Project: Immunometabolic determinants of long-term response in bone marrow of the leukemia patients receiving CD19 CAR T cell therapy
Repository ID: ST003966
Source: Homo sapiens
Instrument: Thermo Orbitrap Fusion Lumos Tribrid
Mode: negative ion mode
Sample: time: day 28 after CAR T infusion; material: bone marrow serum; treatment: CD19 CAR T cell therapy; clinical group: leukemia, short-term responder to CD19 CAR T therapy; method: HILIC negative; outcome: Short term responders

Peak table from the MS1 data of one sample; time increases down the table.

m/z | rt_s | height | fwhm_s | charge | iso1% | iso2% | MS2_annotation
283.2642 | 3 | 2.1e7 | 5 | 1 | 20 | 2 |
255.2329 | 3 | 1.7e7 | 3 | 1 | 18 | 1 |
146.9659 | 3 | 1.3e6 | 3 | - | - | - |
141.0169 | 5 | 2.7e6 | 48 | - | - | - |
89.0244 | 8 | 2.6e6 | 7 | - | - | - | C3H5O3-
116.9285 | 10 | 5.4e6 | 13 | - | - | - |
119.0169 | 17 | 1.3e6 | 48 | - | - | - |
112.9856 | 28 | 1.1e7 | 44 | 1 | 2 | - |
89.0244 | 30 | 3.2e6 | 31 | - | - | - | C3H5O3-
293.1759 | 33 | 3.9e6 | 48 | - | - | - | C17H25O4-
325.1844 | 34 | 3.9e6 | 48 | 1 | 19 | - | C18H29O3S-
311.1687 | 34 | 4.9e6 | 48 | 1 | 18 | 2 | C17H27O3S-
339.2000 | 34 | 1.9e6 | 48 | 1 | 21 | - |
288.9957 | 35 | 2.7e6 | 49 | - | - | - |
116.9285 | 42 | 6.4e6 | 30 | - | - | - |
298.9429 | 43 | 3.1e7 | 3 | 1 | 4 | 4 |
297.1529 | 43 | 1.8e6 | 48 | - | - | - | C16H25O3S-
463.0629 | 44 | 2.7e6 | 3 | 1 | 26 | 33 |
244.9081 | 44 | 5.4e6 | 3 | 1 | 9 | 95 |
248.9022 | 44 | 1.6e6 | 3 | 1 | 7 | 9 |
116.9285 | 45 | 6.4e6 | 6 | - | - | - |
89.0244 | 45 | 3.0e6 | 7 | - | - | - | C3H5O3-
112.9858 | 46 | 1.1e7 | 2 | - | - | - |
220.9413 | 46 | 2.5e6 | 3 | - | - | - | C7H3Cl2O4-
266.8885 | 46 | 2.2e6 | 3 | 1 | 7 | 23 |
310.8383 | 46 | 1.8e6 | 3 | 1 | 8 | 49 |
264.8908 | 46 | 1.6e6 | 3 | 1 | 7 | - |
222.9384 | 46 | 1.5e6 | 3 | 1 | 6 | 15 |
217.0174 | 47 | 1.6e7 | 3 | 1 | 8 | 5 | C8H9O5S-
208.9724 | 47 | 5.5e6 | 3 | 1 | 6 | 5 | C6H3F2O4S-
245.0123 | 47 | 5.4e7 | 3 | 1 | 10 | 4 |
380.9743 | 47 | 5.1e6 | 3 | 1 | 15 | 8 |
165.0556 | 47 | 3.5e6 | 3 | 1 | 11 | - |
218.9968 | 47 | 1.3e6 | 5 | 1 | 6 | - |
203.0018 | 48 | 9.9e7 | 3 | 1 | 7 | 4 | C7H7O5S-
123.0451 | 48 | 3.7e6 | 3 | 1 | 7 | - |
204.9810 | 48 | 3.3e6 | 4 | 1 | 7 | - |
435.9577 | 48 | 2.0e6 | 2 | - | - | - |
230.9967 | 48 | 7.3e7 | 3 | 1 | 9 | 4 |
188.9863 | 48 | 5.9e7 | 3 | 1 | 6 | 4 | C6H5O5S-
151.0400 | 48 | 5.5e6 | 3 | 1 | 8 | - |
109.0294 | 48 | 2.9e6 | 3 | - | - | - | C6H5O2-
254.9969 | 48 | 1.6e6 | 3 | - | - | - |
223.0071 | 49 | 1.2e8 | 2 | 1 | 11 | 4 |
199.0074 | 49 | 1.3e7 | 2 | - | - | - | C8H7O4S-
143.0503 | 49 | 7.0e6 | 2 | 1 | 11 | - |
351.0183 | 49 | 4.0e6 | 2 | 1 | 16 | - | C15H11O8S-
213.0227 | 49 | 3.4e6 | 2 | - | - | - | C9H9O4S-
215.0020 | 49 | 1.4e6 | 3 | 1 | 7 | - |
201.0228 | 50 | 2.0e8 | 2 | 1 | 16 | 4 |
121.0659 | 50 | 2.9e6 | 2 | - | - | - |
335.0235 | 50 | 1.3e7 | 2 | 1 | 17 | - | C15H11O7S-
353.0341 | 50 | 7.3e6 | 2 | 1 | 16 | - |
473.2833 | 50 | 6.2e6 | 2 | 1 | 31 | - | C28H42O4P-
352.0864 | 50 | 3.0e6 | 2 | 1 | 16 | - |
243.0333 | 50 | 1.4e6 | 3 | - | - | - |
187.0069 | 51 | 2.3e9 | 3 | 1 | 8 | 4 | C7H7O4S-
107.0502 | 51 | 5.0e7 | 3 | 1 | 8 | - | C7H7O-
79.9574 | 51 | 1.7e7 | 2 | - | - | - |
375.0217 | 51 | 5.9e6 | 3 | 1 | 16 | 6 | C14H15O8S2-
230.0129 | 51 | 5.0e6 | 4 | 1 | 8 | - | C8H8NO5S-
266.9640 | 51 | 3.8e6 | 3 | - | - | - | C7H7O7S2-
179.8829 | 51 | 3.1e6 | 7 | - | - | - |
80.9652 | 51 | 2.9e6 | 3 | - | - | - |
392.0484 | 51 | 1.4e6 | 3 | - | - | - |
186.6575 | 51 | 1.4e6 | 2 | - | - | - |
172.9915 | 51 | 5.0e7 | 3 | 1 | 7 | 4 |
465.3049 | 51 | 3.8e6 | 3 | 1 | 27 | - |
507.3520 | 51 | 2.7e6 | 2 | 1 | 36 | - |
93.0346 | 51 | 2.0e6 | 3 | - | - | - |
505.3364 | 51 | 2.0e6 | 2 | 1 | 37 | - |
265.1481 | 51 | 1.8e6 | 3 | - | - | - |
79.9573 | 52 | 1.6e7 | 3 | - | - | - |
153.0194 | 53 | 6.8e6 | 2 | 1 | 8 | - |
479.2843 | 53 | 2.5e6 | 2 | 1 | 26 | - |
281.0703 | 54 | 1.5e6 | 2 | - | - | - |
245.0489 | 54 | 6.0e7 | 2 | 1 | 11 | 5 | C10H13O5S-
250.1449 | 54 | 1.9e6 | 2 | - | - | - |
182.9890 | 54 | 1.8e6 | 4 | - | - | - |
165.0409 | 55 | 3.6e7 | 2 | 1 | 3 | 7 |
149.0096 | 55 | 6.9e6 | 2 | 1 | 3 | 7 |
429.1082 | 55 | 4.6e6 | 3 | 1 | 34 | 19 |
166.0405 | 55 | 3.8e6 | 2 | 1 | 8 | - |
91.0221 | 55 | 7.6e6 | 2 | - | - | - |
93.0013 | 55 | 2.2e6 | 3 | - | - | - |
269.0122 | 55 | 1.7e6 | 7 | - | - | - |
365.0951 | 56 | 8.8e7 | 3 | 1 | 24 | 32 | Atovaquone, C22H19ClO3 [M-H]-
325.1845 | 56 | 2.3e7 | 3 | 1 | 18 | 4 |
313.0786 | 56 | 1.9e7 | 3 | 1 | 20 | 13 |
339.2001 | 56 | 1.2e7 | 3 | 1 | 20 | 4 |
355.0893 | 56 | 8.5e6 | 2 | 1 | 23 | 14 |
297.0473 | 56 | 6.6e6 | 2 | 1 | 19 | 14 |
395.3896 | 56 | 4.6e6 | 2 | - | - | - |
399.0975 | 56 | 2.3e6 | 3 | 1 | 29 | 17 |
74.9907 | 56 | 1.7e6 | 3 | - | - | - |
311.1688 | 57 | 2.9e7 | 3 | 1 | 18 | 5 | C17H27O3S-
381.3740 | 57 | 6.2e6 | 2 | 1 | 27 | - |
91.0221 | 57 | 3.9e6 | 2 | - | - | - |
391.3584 | 57 | 3.7e6 | 2 | - | - | - |
251.0597 | 57 | 3.3e6 | 5 | - | - | - |
393.3741 | 57 | 3.0e6 | 2 | 1 | 34 | - |
379.3583 | 57 | 2.7e6 | 2 | - | - | - |
427.2163 | 57 | 2.1e6 | 2 | - | - | - |
438.0690 | 57 | 2.1e6 | 4 | - | - | - |
377.3426 | 57 | 1.7e6 | 2 | - | - | - |
239.0597 | 57 | 3.7e8 | 2 | - | - | - |
223.0283 | 57 | 3.0e8 | 2 | - | - | - |
240.0599 | 57 | 6.3e7 | 2 | 1 | 7 | 4 |
224.0283 | 57 | 4.3e7 | 2 | 1 | 9 | 5 |
241.0566 | 57 | 4.0e7 | 2 | - | - | - |
225.0253 | 57 | 3.2e7 | 2 | - | - | - |
226.0180 | 57 | 1.1e7 | 6 | 1 | 14 | - |
365.3426 | 57 | 6.7e6 | 2 | - | - | - |
374.2450 | 57 | 6.5e6 | 2 | - | - | - | C21H32N3O3-
353.3427 | 57 | 5.0e6 | 2 | - | - | - |
325.0787 | 57 | 3.9e6 | 4 | 1 | 24 | 13 |
339.3269 | 57 | 1.5e6 | 2 | - | - | - |
331.2643 | 58 | 1.0e8 | 2 | 1 | 24 | - |
417.3225 | 58 | 7.7e7 | 3 | 1 | 25 | 4 |
309.2800 | 58 | 7.4e7 | 2 | 1 | 23 | - |
367.1585 | 58 | 2.0e7 | 2 | 1 | 22 | - |
297.1531 | 58 | 1.4e7 | 3 | 1 | 16 | - | C16H25O3S-
423.3849 | 58 | 1.0e7 | 3 | 1 | 29 | - |
357.2801 | 58 | 1.0e7 | 2 | - | - | - |
333.2801 | 58 | 9.1e6 | 2 | - | - | - |
311.2957 | 58 | 8.0e6 | 2 | 1 | 22 | - |
397.3325 | 58 | 7.1e6 | 4 | - | - | - |
359.2957 | 58 | 6.1e6 | 2 | - | - | - |
337.3114 | 58 | 5.4e6 | 2 | - | - | - |
335.2957 | 58 | 4.2e6 | 2 | - | - | - |
433.3691 | 58 | 3.6e6 | 3 | 1 | 25 | - |
363.3271 | 58 | 3.2e6 | 2 | - | - | - |
435.3847 | 58 | 2.9e6 | 4 | 1 | 30 | - |
393.2782 | 58 | 2.2e6 | 2 | - | - | - |
431.3534 | 58 | 2.2e6 | 3 | - | - | - |
419.3535 | 58 | 2.0e6 | 4 | - | - | - |
297.2800 | 58 | 1.9e6 | 3 | - | - | - |
281.2483 | 58 | 1.3e9 | 3 | 1 | 20 | 2 |
283.2638 | 58 | 1.6e8 | 2 | 1 | 20 | 2 |
329.2487 | 58 | 1.5e8 | 2 | 1 | 23 | - | C22H34O2 [M-H]-
305.2487 | 58 | 6.6e7 | 2 | 1 | 20 | - |
307.2643 | 58 | 4.3e7 | 2 | 1 | 22 | - |
411.3848 | 58 | 3.9e7 | 2 | 1 | 30 | - |
369.1742 | 58 | 1.9e7 | 3 | 1 | 22 | 3 |
415.3070 | 58 | 1.3e7 | 3 | 1 | 22 | - |
409.3692 | 58 | 1.2e7 | 2 | 1 | 30 | - |
295.2643 | 58 | 9.6e6 | 2 | 1 | 21 | - |
639.5581 | 58 | 8.9e6 | 2 | - | - | - |
421.3692 | 58 | 8.8e6 | 2 | 1 | 31 | - |
407.3534 | 58 | 4.0e6 | 4 | 1 | 21 | - |
70.3132 | 58 | 2.8e6 | 2 | - | - | - |
437.4003 | 58 | 1.7e6 | 3 | - | - | - |
279.2331 | 59 | 8.3e8 | 3 | 1 | 20 | - |
303.2330 | 59 | 2.0e8 | 2 | 1 | 21 | - | FA 20:4, C20H32O2 [M-H]-
327.2331 | 59 | 1.6e8 | 2 | 1 | 23 | - | FA 22:6, C22H32O2 [M-H]-
389.2911 | 59 | 6.4e7 | 3 | 1 | 22 | 3 |
397.3688 | 59 | 3.1e7 | 2 | 1 | 29 | - |
301.2175 | 59 | 1.7e7 | 2 | 1 | 24 | - |
611.5264 | 59 | 1.1e7 | 2 | 1 | 33 | 15 |
413.3641 | 59 | 9.5e6 | 2 | - | - | - |
427.3797 | 59 | 7.2e6 | 2 | 1 | 28 | - |
339.2905 | 59 | 7.1e6 | 2 | - | - | - |
269.2487 | 59 | 6.1e6 | 3 | 1 | 22 | - |
383.3532 | 59 | 5.9e6 | 2 | - | - | - |
609.5112 | 59 | 5.3e6 | 2 | 1 | 39 | - |
637.5425 | 59 | 4.5e6 | 2 | 1 | 29 | - |
353.3063 | 59 | 4.4e6 | 3 | 1 | 34 | - |
395.3532 | 59 | 3.9e6 | 4 | 1 | 26 | - |
227.9973 | 59 | 2.5e6 | 9 | - | - | - |
365.2465 | 59 | 2.2e6 | 3 | - | - | - |
563.5038 | 59 | 1.9e6 | 3 | 1 | 42 | - |
70.3120 | 59 | 1.8e6 | 2 | - | - | - |
635.5267 | 59 | 1.5e6 | 2 | - | - | - |
178.2989 | 59 | 1.4e6 | 5 | - | - | - |
413.2916 | 59 | 1.4e6 | 2 | - | - | - |
255.2330 | 60 | 2.1e8 | 3 | 1 | 18 | 1 |
277.2176 | 60 | 1.1e8 | 2 | 1 | 20 | 3 |
253.2174 | 60 | 8.6e7 | 3 | 1 | 16 | - |
441.3954 | 60 | 1.5e7 | 2 | - | - | - | C27H53O4-
325.2750 | 60 | 8.2e6 | 2 | - | - | - |
116.9285 | 60 | 7.6e6 | 8 | - | - | - |
311.2594 | 60 | 7.6e6 | 2 | - | - | - |
267.2330 | 60 | 7.3e6 | 3 | 1 | 22 | - |
439.3798 | 60 | 5.7e6 | 2 | 1 | 27 | - |
437.3640 | 60 | 4.3e6 | 5 | 1 | 32 | - |
369.3376 | 60 | 4.2e6 | 2 | - | - | - |
241.2175 | 60 | 3.0e6 | 4 | - | - | - |
275.2017 | 60 | 2.7e6 | 2 | - | - | - |
431.3018 | 60 | 2.6e6 | 2 | - | - | - |
239.0021 | 60 | 2.5e6 | 6 | - | - | - |
361.2599 | 60 | 1.4e6 | 2 | - | - | - |
583.4953 | 60 | 1.3e6 | 2 | - | - | - |
535.4736 | 60 | 1.3e6 | 3 | - | - | - |
557.4579 | 60 | 3.8e7 | 3 | 1 | 39 | - | C36H61O4-
227.2017 | 60 | 1.8e7 | 2 | 1 | 15 | - |
559.4729 | 60 | 1.8e7 | 2 | 1 | 41 | - |
583.2571 | 60 | 1.2e7 | 2 | 1 | 39 | - |
561.4887 | 60 | 7.6e6 | 3 | 1 | 39 | - |
225.1861 | 60 | 7.5e6 | 2 | - | - | - |
295.2279 | 60 | 6.2e6 | 4 | - | - | - |
